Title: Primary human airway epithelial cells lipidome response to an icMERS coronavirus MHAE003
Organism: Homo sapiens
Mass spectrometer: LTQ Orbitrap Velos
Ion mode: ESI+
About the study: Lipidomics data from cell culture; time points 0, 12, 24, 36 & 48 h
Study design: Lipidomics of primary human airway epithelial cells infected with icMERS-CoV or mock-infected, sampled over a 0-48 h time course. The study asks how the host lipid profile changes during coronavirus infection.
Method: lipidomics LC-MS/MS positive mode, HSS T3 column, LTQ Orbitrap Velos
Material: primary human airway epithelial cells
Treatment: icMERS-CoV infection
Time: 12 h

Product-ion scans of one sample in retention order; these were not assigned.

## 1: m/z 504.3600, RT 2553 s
<peaks>
- 281.154:53
- 391.361:36
- 392.430:100
- 416.307:44
- 441.443:54
- 446.536:54
- 447.503:264
- 448.504:999
- 458.789:40
- 459.551:35
- 460.667:35
- 469.501:62
- 485.806:76
- 487.516:349
</peaks>

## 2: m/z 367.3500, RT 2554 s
<peaks>
- 123.112:40
- 181.215:27
- 191.218:37
- 199.243:35
- 237.218:21
- 255.315:88
- 269.283:71
- 293.255:29
- 307.315:38
- 309.309:102
- 325.335:31
- 331.398:132
- 349.380:999
- 350.347:102
</peaks>

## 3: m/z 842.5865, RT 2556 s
<peaks>
- 184.086:70
- 481.406:455
- 482.413:473
- 657.799:448
- 688.721:74
- 728.791:71
- 783.756:53
- 784.800:50
- 786.557:256
- 806.921:109
- 808.091:48
- 808.940:504
- 824.820:999
- 825.914:53
</peaks>

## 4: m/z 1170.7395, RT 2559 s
<peaks>
- 504.448:621
- 792.041:531
- 828.722:625
- 837.939:575
- 855.628:638
- 859.878:999
- 865.876:765
- 874.898:531
- 879.875:710
- 883.004:899
- 928.059:834
- 936.933:538
- 1141.560:652
- 1154.358:845
</peaks>

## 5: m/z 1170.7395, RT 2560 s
<peaks>
- 254.261:331
- 555.862:708
- 657.609:342
- 726.869:555
- 814.845:448
- 815.913:566
- 834.559:338
- 846.738:370
- 878.903:661
- 879.985:999
- 1023.068:338
- 1121.601:425
- 1133.361:510
- 1153.424:947
</peaks>

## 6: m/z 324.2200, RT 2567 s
<peaks>
- 123.155:28
- 124.156:49
- 137.142:79
- 166.174:48
- 197.150:26
- 227.236:43
- 239.268:68
- 240.289:92
- 247.828:27
- 252.258:97
- 278.696:185
- 279.325:999
- 280.103:185
- 296.362:60
</peaks>

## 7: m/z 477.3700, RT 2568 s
<peaks>
- 123.151:128
- 151.155:167
- 281.316:89
- 365.397:101
- 416.743:110
- 420.430:112
- 421.393:409
- 433.475:92
- 435.507:134
- 441.535:280
- 442.389:95
- 445.510:116
- 460.441:999
- 461.429:120
</peaks>

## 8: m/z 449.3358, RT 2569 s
<peaks>
- 137.105:142
- 151.180:211
- 165.193:194
- 221.256:114
- 281.325:218
- 305.342:113
- 389.453:661
- 391.478:646
- 393.414:999
- 395.861:113
- 403.477:334
- 407.500:126
- 413.474:563
- 430.832:327
</peaks>

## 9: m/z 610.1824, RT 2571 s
<peaks>
- 149.045:425
- 167.055:162
- 221.084:495
- 225.043:86
- 239.095:295
- 281.051:251
- 285.009:999
- 299.062:460
- 344.976:147
- 355.070:957
- 371.047:206
- 400.985:226
- 415.037:91
- 418.995:176
</peaks>

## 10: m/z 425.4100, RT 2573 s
<peaks>
- 140.145:125
- 141.175:171
- 169.115:72
- 305.328:77
- 313.357:229
- 337.414:62
- 355.391:67
- 365.402:382
- 369.384:999
- 378.662:89
- 381.384:218
- 395.437:142
- 406.783:208
- 408.496:566
</peaks>

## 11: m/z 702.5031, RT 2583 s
<peaks>
- 184.101:999
- 503.564:27
- 561.715:25
- 590.791:62
- 642.666:25
- 643.658:37
- 644.683:25
- 667.732:22
- 684.652:94
- 685.706:89
</peaks>

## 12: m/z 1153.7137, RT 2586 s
<peaks>
- 541.495:565
- 642.478:457
- 700.861:948
- 790.841:453
- 799.644:794
- 806.041:709
- 827.487:595
- 895.727:782
- 995.863:536
- 1069.181:522
- 1079.779:512
- 1093.553:628
- 1135.993:999
- 1147.837:733
</peaks>

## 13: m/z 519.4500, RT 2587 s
<peaks>
- 408.476:105
- 463.498:128
- 501.670:248
- 503.589:999
</peaks>

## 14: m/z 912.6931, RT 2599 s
<peaks>
- 227.209:710
- 228.049:32
- 255.273:999
- 256.125:48
- 271.298:22
- 299.266:32
- 359.397:35
- 387.470:52
- 792.759:24
- 827.698:34
- 895.799:91
</peaks>

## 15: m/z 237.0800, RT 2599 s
<peaks>
- 116.968:885
- 134.979:104
- 152.989:29
- 195.036:999
- 237.083:62
</peaks>

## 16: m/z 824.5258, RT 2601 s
<peaks>
- 184.152:620
- 641.727:83
- 683.821:120
- 701.752:78
- 737.689:92
- 739.573:73
- 765.782:470
- 781.822:73
- 788.827:83
- 789.919:99
- 790.905:105
- 793.053:73
- 806.791:999
- 807.873:104
</peaks>

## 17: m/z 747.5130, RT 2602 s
<peaks>
- 184.090:635
- 390.658:101
- 604.948:104
- 606.800:228
- 619.087:94
- 649.622:119
- 687.689:184
- 688.829:213
- 689.897:93
- 702.914:144
- 711.827:182
- 729.704:999
- 730.671:135
- 738.852:86
</peaks>

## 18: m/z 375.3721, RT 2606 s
<peaks>
- 149.130:296
- 165.077:373
- 177.195:278
- 189.242:999
- 203.221:231
- 233.173:420
- 235.249:204
- 264.963:193
- 287.324:145
- 290.354:285
- 317.378:328
- 319.120:621
- 329.919:255
- 367.738:270
</peaks>

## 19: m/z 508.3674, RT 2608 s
<peaks>
- 95.086:23
- 97.101:27
- 109.101:52
- 123.117:37
- 151.148:26
- 175.947:21
- 314.342:999
- 490.470:101
- 490.947:32
- 508.374:23
</peaks>

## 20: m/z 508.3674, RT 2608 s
<peaks>
- 151.144:127
- 307.232:116
- 308.322:99
- 315.275:999
- 326.380:124
- 445.536:232
- 449.928:150
- 452.506:117
- 462.046:119
- 462.889:148
- 463.753:104
- 473.484:239
- 478.566:95
- 489.671:165
</peaks>

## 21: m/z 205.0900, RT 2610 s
<peaks>
- 59.016:201
- 91.099:206
- 134.036:261
- 146.134:35
- 146.977:686
- 155.918:60
- 163.091:999
- 164.171:471
- 170.965:70
- 177.153:119
- 187.118:911
- 188.148:885
- 195.150:341
</peaks>

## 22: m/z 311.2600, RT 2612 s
<peaks>
- 95.104:129
- 111.109:167
- 123.114:263
- 135.092:446
- 137.163:251
- 139.136:173
- 167.219:96
- 189.220:143
- 191.231:167
- 219.269:999
- 251.295:125
- 265.310:106
- 293.299:678
- 294.343:121
</peaks>

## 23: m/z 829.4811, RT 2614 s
<peaks>
- 283.083:414
- 547.610:163
- 569.624:999
- 570.601:21
- 573.356:21
- 587.617:35
- 811.724:38
</peaks>

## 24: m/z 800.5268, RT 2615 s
<peaks>
- 184.125:289
- 472.560:52
- 518.474:64
- 615.988:89
- 659.879:200
- 686.686:80
- 698.673:107
- 715.830:55
- 726.776:124
- 740.829:61
- 741.729:125
- 764.796:87
- 782.756:999
- 783.789:108
</peaks>

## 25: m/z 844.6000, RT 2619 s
<peaks>
- 109.101:59
- 120.966:68
- 124.999:54
- 133.083:49
- 146.982:93
- 184.073:999
- 199.169:100
- 227.200:240
- 264.269:100
- 268.960:50
- 283.019:577
- 284.019:66
- 576.253:53
- 636.152:51
</peaks>

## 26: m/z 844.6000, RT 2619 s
<peaks>
- 184.107:56
- 283.129:111
- 562.687:88
- 584.776:77
- 659.854:999
- 698.731:65
- 724.765:47
- 730.635:77
- 742.848:41
- 757.669:50
- 808.867:71
- 810.948:311
- 826.796:752
- 827.621:111
</peaks>

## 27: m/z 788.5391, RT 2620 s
<peaks>
- 184.186:244
- 185.147:33
- 433.379:23
- 603.778:999
- 647.805:40
- 664.779:22
- 745.859:38
- 752.707:22
- 770.873:211
- 771.856:54
</peaks>

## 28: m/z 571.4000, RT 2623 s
<peaks>
- 367.677:129
- 371.375:354
- 459.662:143
- 495.605:118
- 507.737:135
- 513.600:365
- 514.545:204
- 526.773:125
- 527.653:283
- 535.919:152
- 552.744:303
- 553.652:999
- 554.555:657
- 562.999:205
</peaks>

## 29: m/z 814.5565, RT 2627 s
<peaks>
- 184.203:280
- 433.319:196
- 463.428:65
- 489.485:63
- 629.785:999
- 727.885:64
- 729.795:64
- 740.674:268
- 755.707:111
- 756.825:83
- 778.744:125
- 780.819:326
- 796.820:953
- 797.629:62
</peaks>

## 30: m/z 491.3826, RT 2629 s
<peaks>
- 123.015:25
- 333.414:24
- 389.462:27
- 417.359:23
- 431.507:139
- 434.743:33
- 435.486:47
- 444.709:32
- 447.492:36
- 455.528:100
- 463.708:41
- 473.522:999
- 474.498:92
- 482.837:37
</peaks>
